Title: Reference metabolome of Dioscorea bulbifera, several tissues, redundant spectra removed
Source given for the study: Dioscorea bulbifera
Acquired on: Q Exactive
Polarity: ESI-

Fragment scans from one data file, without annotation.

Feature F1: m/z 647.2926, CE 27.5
m/z 59.0125 intensité 999, m/z 71.0125 intensité 685, m/z 73.0282 intensité 194, m/z 83.0125 intensité 82, m/z 85.0282 intensité 265, m/z 87.0075 intensité 78, m/z 89.0231 intensité 346, m/z 96.9588 intensité 69, m/z 99.0075 intensité 73, m/z 101.0233 intensité 391, m/z 113.0234 intensité 410, m/z 119.0341 intensité 112, m/z 125.0234 intensité 94, m/z 139.0391 intensité 141, m/z 161.0451 intensité 122, m/z 165.0182 intensité 73, m/z 283.0244 intensité 116, m/z 399.2426 intensité 121, m/z 441.2109 intensité 73, m/z 543.2811 intensité 607, m/z 544.2817 intensité 98, m/z 561.2911 intensité 356

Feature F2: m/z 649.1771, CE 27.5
m/z 67.0175 intensité 41, m/z 71.0125 intensité 62, m/z 73.0281 intensité 33, m/z 89.0232 intensité 180, m/z 93.0333 intensité 225, m/z 109.0285 intensité 29, m/z 111.0440 intensité 37, m/z 119.0491 intensité 95, m/z 131.0338 intensité 42, m/z 135.0441 intensité 237, m/z 137.0233 intensité 35, m/z 149.0446 intensité 999, m/z 155.0340 intensité 34, m/z 163.0392 intensité 121, m/z 173.0447 intensité 774, m/z 179.0343 intensité 184, m/z 191.0555 intensité 303, m/z 227.0709 intensité 33, m/z 255.1026 intensité 71, m/z 311.0773 intensité 255, m/z 337.0927 intensité 204, m/z 343.0815 intensité 63

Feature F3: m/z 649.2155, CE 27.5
m/z 59.0125 intensité 815, m/z 71.0125 intensité 140, m/z 73.0282 intensité 170, m/z 85.0282 intensité 148, m/z 89.0231 intensité 72, m/z 101.0233 intensité 135, m/z 113.0233 intensité 81, m/z 125.0234 intensité 60, m/z 173.0446 intensité 62, m/z 197.0596 intensité 61, m/z 225.0552 intensité 585, m/z 238.0265 intensité 80, m/z 240.0788 intensité 576, m/z 253.0504 intensité 318, m/z 255.1025 intensité 999, m/z 256.1063 intensité 97, m/z 268.0741 intensité 454, m/z 269.0767 intensité 54, m/z 283.0975 intensité 778, m/z 284.1018 intensité 93, m/z 323.0976 intensité 55, m/z 563.2133 intensité 163

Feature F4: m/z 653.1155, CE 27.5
m/z 59.0126 intensité 60, m/z 71.0125 intensité 27, m/z 101.0232 intensité 15, m/z 116.9276 intensité 20, m/z 118.9796 intensité 15, m/z 133.0285 intensité 31, m/z 135.0443 intensité 29, m/z 151.0034 intensité 17, m/z 155.1070 intensité 22, m/z 171.0441 intensité 24, m/z 179.0342 intensité 23, m/z 191.0553 intensité 44, m/z 199.0393 intensité 47, m/z 201.0191 intensité 16, m/z 215.0346 intensité 27, m/z 227.0352 intensité 25, m/z 243.0293 intensité 31, m/z 271.0248 intensité 400, m/z 272.0287 intensité 32, m/z 299.0196 intensité 999, m/z 300.0232 intensité 90, m/z 353.0878 intensité 23

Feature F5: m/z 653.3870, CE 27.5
m/z 59.0125 intensité 10, m/z 61.9870 intensité 999

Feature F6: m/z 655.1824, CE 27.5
m/z 57.0333 intensité 175, m/z 59.0125 intensité 284, m/z 71.0126 intensité 145, m/z 109.0284 intensité 151, m/z 123.0440 intensité 127, m/z 125.0234 intensité 999, m/z 135.0442 intensité 193, m/z 155.1069 intensité 281, m/z 161.0234 intensité 180, m/z 167.0341 intensité 242, m/z 173.0442 intensité 124, m/z 175.0390 intensité 213, m/z 179.0342 intensité 190, m/z 199.0971 intensité 199, m/z 367.1190 intensité 340, m/z 377.1027 intensité 248, m/z 487.1383 intensité 196, m/z 493.1914 intensité 114, m/z 503.1344 intensité 330, m/z 529.1507 intensité 709, m/z 593.1799 intensité 219, m/z 655.1841 intensité 230

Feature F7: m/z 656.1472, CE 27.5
m/z 59.0125 intensité 10, m/z 61.9870 intensité 999, m/z 151.0026 intensité 20, m/z 178.9987 intensité 22, m/z 211.0399 intensité 12, m/z 227.0346 intensité 235, m/z 228.0384 intensité 22, m/z 255.0297 intensité 426, m/z 256.0349 intensité 55, m/z 284.0326 intensité 676, m/z 285.0386 intensité 117, m/z 593.1511 intensité 613, m/z 594.1542 intensité 117, m/z 656.1545 intensité 13

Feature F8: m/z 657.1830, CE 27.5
m/z 67.0177 intensité 57, m/z 85.0284 intensité 79, m/z 87.0078 intensité 51, m/z 93.0334 intensité 342, m/z 109.0284 intensité 82, m/z 111.0078 intensité 49, m/z 111.0442 intensité 70, m/z 123.0429 intensité 39, m/z 125.0225 intensité 91, m/z 134.0363 intensité 152, m/z 137.0230 intensité 57, m/z 142.0880 intensité 43, m/z 155.0341 intensité 44, m/z 173.0449 intensité 679, m/z 191.0555 intensité 999, m/z 192.0594 intensité 68, m/z 193.0506 intensité 117, m/z 199.0421 intensité 40, m/z 289.0722 intensité 100, m/z 367.1032 intensité 480

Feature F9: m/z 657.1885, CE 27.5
m/z 59.0125 intensité 12, m/z 71.0125 intensité 10, m/z 85.0281 intensité 15, m/z 93.0330 intensité 13, m/z 95.0127 intensité 12, m/z 108.0205 intensité 445, m/z 109.0286 intensité 145, m/z 113.0233 intensité 10, m/z 121.0281 intensité 10, m/z 123.0081 intensité 10, m/z 151.0394 intensité 15, m/z 152.0106 intensité 445, m/z 153.0185 intensité 165, m/z 163.0394 intensité 18, m/z 165.0183 intensité 21, m/z 191.0550 intensité 17, m/z 315.0721 intensité 999, m/z 316.0754 intensité 69, m/z 439.1017 intensité 10

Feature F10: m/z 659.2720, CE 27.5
m/z 59.0124 intensité 105, m/z 125.0233 intensité 65, m/z 148.0760 intensité 126, m/z 173.0710 intensité 225, m/z 209.1179 intensité 149, m/z 211.1334 intensité 999, m/z 212.1372 intensité 118, m/z 213.1479 intensité 59, m/z 253.0929 intensité 107, m/z 295.1084 intensité 86, m/z 297.1243 intensité 382, m/z 323.1039 intensité 399, m/z 367.0937 intensité 138, m/z 399.1196 intensité 89, m/z 447.2261 intensité 92, m/z 547.2322 intensité 64, m/z 565.2460 intensité 73, m/z 583.2611 intensité 80, m/z 609.2349 intensité 79, m/z 627.2462 intensité 511, m/z 628.2461 intensité 118, m/z 659.2678 intensité 309

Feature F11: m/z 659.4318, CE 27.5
m/z 59.0125 intensité 999, m/z 61.9871 intensité 32

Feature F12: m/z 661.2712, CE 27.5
m/z 57.0331 intensité 21, m/z 59.0125 intensité 369, m/z 71.0126 intensité 277, m/z 73.0281 intensité 116, m/z 83.0126 intensité 54, m/z 85.0283 intensité 104, m/z 89.0232 intensité 97, m/z 95.0125 intensité 21, m/z 96.9591 intensité 38, m/z 99.0073 intensité 34, m/z 99.0438 intensité 21, m/z 101.0232 intensité 188, m/z 113.0233 intensité 101, m/z 119.0339 intensité 22, m/z 161.0443 intensité 21, m/z 235.1696 intensité 72, m/z 251.1647 intensité 51, m/z 395.2080 intensité 37, m/z 413.2178 intensité 999, m/z 414.2216 intensité 121, m/z 455.2286 intensité 387, m/z 456.2347 intensité 39
